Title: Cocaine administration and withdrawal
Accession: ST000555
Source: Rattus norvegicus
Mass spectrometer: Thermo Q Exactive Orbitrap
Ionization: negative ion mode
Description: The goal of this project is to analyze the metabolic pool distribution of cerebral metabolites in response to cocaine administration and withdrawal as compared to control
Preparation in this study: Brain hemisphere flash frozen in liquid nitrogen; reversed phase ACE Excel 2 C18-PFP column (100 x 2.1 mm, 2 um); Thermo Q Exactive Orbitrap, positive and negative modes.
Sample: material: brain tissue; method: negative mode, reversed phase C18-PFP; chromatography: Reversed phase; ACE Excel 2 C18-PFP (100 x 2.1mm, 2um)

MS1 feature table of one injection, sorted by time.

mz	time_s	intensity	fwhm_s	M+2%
591.2	338	1.1e4	4	-
385.3	338	9.2e3	2	-
367.3	338	7.0e3	4	-
521.5	338	6.7e3	2	-
698.3	338	6.5e3	4	-
669.2	338	5.7e3	1	-
578.2	338	3.3e4	2	-
562.5	338	2.8e4	2	-
579.0	338	2.4e4	4	-
801.7	338	2.2e4	3	-
263.2	338	2.0e4	2	-
667.6	338	1.1e4	2	-
697.5	338	8.9e3	6	-
315.2	338	8.8e3	3	-
547.7	338	7.9e3	2	-
914.6	338	6.6e3	4	-
242.4	338	6.4e3	2	-
226.2	338	5.6e3	2	-
756.4	339	1.5e4	3	-
677.5	339	9.5e3	1	-
641.2	339	8.4e3	6	-
805.6	339	7.9e3	2	-
871.4	339	6.4e3	2	-
197.0	339	6.1e3	2	-
359.4	339	4.0e4	2	-
686.0	339	2.7e4	10	-
360.4	339	1.9e4	2	-
857.9	339	1.7e4	3	-
398.4	339	1.3e4	5	-
502.5	339	1.1e4	3	-
929.4	339	1.1e4	2	-
506.4	339	9.7e3	3	-
883.5	339	9.0e3	5	-
876.4	339	8.2e3	3	-
668.6	339	7.8e3	5	-
511.6	339	6.8e3	9	-
376.2	339	5.8e3	3	-
519.5	339	1.5e4	4	-
405.4	339	1.4e4	6	-
691.3	339	1.0e4	2	-
666.2	339	9.2e3	2	-
397.6	339	8.5e3	4	-
852.3	339	6.5e3	5	-
411.4	339	6.5e3	5	-
904.9	339	6.1e3	4	-
487.5	339	6.0e3	6	-
392.5	340	4.2e4	3	-
289.2	340	3.5e4	2	-
653.4	340	2.5e4	10	-
381.0	340	2.3e4	2	-
548.4	340	9.4e3	4	-
410.6	340	8.2e3	3	-
247.3	340	5.8e3	7	-
978.8	340	5.6e3	4	-
565.9	340	5.5e3	3	-
280.5	340	3.6e4	11	-
659.6	340	3.0e4	10	-
355.0	340	2.9e4	5	-
682.6	340	2.5e4	2	-
348.5	340	1.9e4	3	-
271.3	340	1.6e4	2	-
325.4	340	1.5e4	5	-
324.5	340	1.5e4	5	-
460.5	340	1.4e4	4	-
620.6	340	1.2e4	6	-
609.8	340	1.0e4	4	-
745.6	340	1.0e4	2	-
665.0	340	9.7e3	2	-
699.6	340	9.5e3	3	-
709.7	340	9.4e3	3	-
552.7	340	8.9e3	4	-
455.5	340	8.0e3	3	-
500.4	340	5.9e3	2	-
393.2	341	3.2e4	2	-
658.5	341	2.4e4	2	-
578.7	341	1.1e4	3	-
349.1	341	1.1e4	2	-
173.1	341	8.8e3	2	-
597.3	341	7.9e3	4	-
781.0	341	7.9e3	1	-
161.1	341	6.7e3	7	-
462.5	341	6.5e3	4	-
590.4	341	5.8e3	2	-
879.7	341	5.8e3	4	-
402.4	341	5.5e3	3	-
475.4	341	2.2e4	3	-
407.4	341	2.1e4	2	-
690.6	341	1.3e4	2	-
698.7	341	9.7e3	2	-
763.5	341	8.0e3	3	-
711.5	341	7.9e3	5	-
550.9	341	7.5e3	3	-
846.5	341	6.4e3	3	-
603.5	341	6.4e3	6	-
573.3	341	6.3e3	4	-
662.3	341	2.3e4	3	-
101.0	341	8.6e3	4	-
735.0	341	8.3e3	4	-
665.3	341	8.1e3	1	-
528.3	341	7.5e3	6	-
505.4	341	6.8e3	2	-
715.9	341	6.4e3	2	-
617.5	342	1.2e4	3	-
327.4	342	1.1e4	9	-
826.0	342	9.5e3	2	-
639.3	342	9.2e3	2	-
859.0	342	8.9e3	6	-
596.4	342	8.7e3	5	-
702.1	342	7.2e3	4	-
839.3	342	7.1e3	2	-
580.0	342	2.1e4	2	-
679.1	342	1.1e4	2	-
587.6	342	8.8e3	2	-
878.4	342	7.3e3	2	-
370.3	342	7.3e3	4	-
433.5	342	7.0e3	6	-
931.1	342	7.0e3	3	-
914.2	342	6.4e3	5	-
861.6	342	6.2e3	2	-
422.0	342	5.5e3	3	-
594.0	343	4.0e4	2	-
688.5	343	3.8e4	8	-
251.3	343	2.6e4	4	-
254.4	343	2.2e4	4	-
656.6	343	1.9e4	4	-
647.9	343	1.8e4	7	-
682.1	343	1.7e4	2	-
205.3	343	1.0e4	2	-
734.5	343	1.0e4	5	-
358.3	343	8.2e3	4	-
847.9	343	7.8e3	3	-
703.6	343	7.4e3	6	-
602.9	343	6.6e3	3	-
506.5	343	5.9e3	8	-
845.4	343	5.7e3	4	-
437.4	343	5.5e3	5	-
566.6	343	1.6e4	6	-
419.6	343	1.0e4	4	-
924.0	343	8.2e3	4	-
554.3	343	7.9e3	4	-
694.7	343	7.4e3	2	-
892.2	343	7.3e3	3	-
270.4	343	7.0e3	3	-
599.5	343	7.0e3	3	-
770.2	343	5.6e3	6	-
335.5	343	1.9e4	2	-
562.5	343	1.7e4	2	-
452.6	343	7.7e3	4	-
631.4	343	7.0e3	3	-
87.1	343	6.8e3	4	-
551.4	343	6.1e3	2	-
804.5	344	2.0e4	6	-
828.3	344	1.3e4	2	-
663.9	344	1.2e4	4	-
550.6	344	9.5e3	3	-
388.5	344	9.2e3	2	-
586.6	344	7.7e3	3	-
385.4	344	7.4e3	4	-
583.4	344	6.4e3	5	-
451.5	344	6.0e3	5	-
252.2	344	5.7e3	4	-
683.0	344	2.4e4	4	-
400.6	344	1.6e4	2	-
267.3	344	1.1e4	4	-
904.0	344	1.1e4	6	-
837.2	344	1.1e4	2	-
932.0	344	1.0e4	2	-
853.2	344	7.8e3	8	-
426.5	344	6.7e3	3	-
326.7	344	5.9e3	4	-
685.2	345	4.0e4	7	-
660.7	345	3.1e4	2	-
518.5	345	2.7e4	8	-
957.0	345	2.2e4	2	-
397.1	345	1.5e4	3	-
381.4	345	1.2e4	2	-
917.3	345	7.7e3	2	-
584.2	345	6.7e3	8	-
577.4	345	5.9e3	4	-
829.1	345	1.5e4	9	-
473.5	345	1.4e4	8	-
870.6	345	8.4e3	2	-
703.1	345	7.6e3	3	-
415.3	345	7.2e3	2	-
797.3	345	6.9e3	4	-
664.8	345	6.1e3	4	-
827.4	345	6.0e3	8	-
604.1	345	3.8e4	2	-
336.4	345	2.9e4	3	-
633.1	345	2.6e4	4	-
900.7	345	1.4e4	5	-
562.7	345	1.4e4	7	-
677.7	345	1.3e4	2	-
708.6	345	1.2e4	5	-
841.4	345	1.1e4	3	-
501.4	345	1.1e4	2	-
690.8	345	7.3e3	2	-
591.9	345	7.0e3	3	-
680.6	345	6.9e3	4	-
293.4	345	6.6e3	3	-
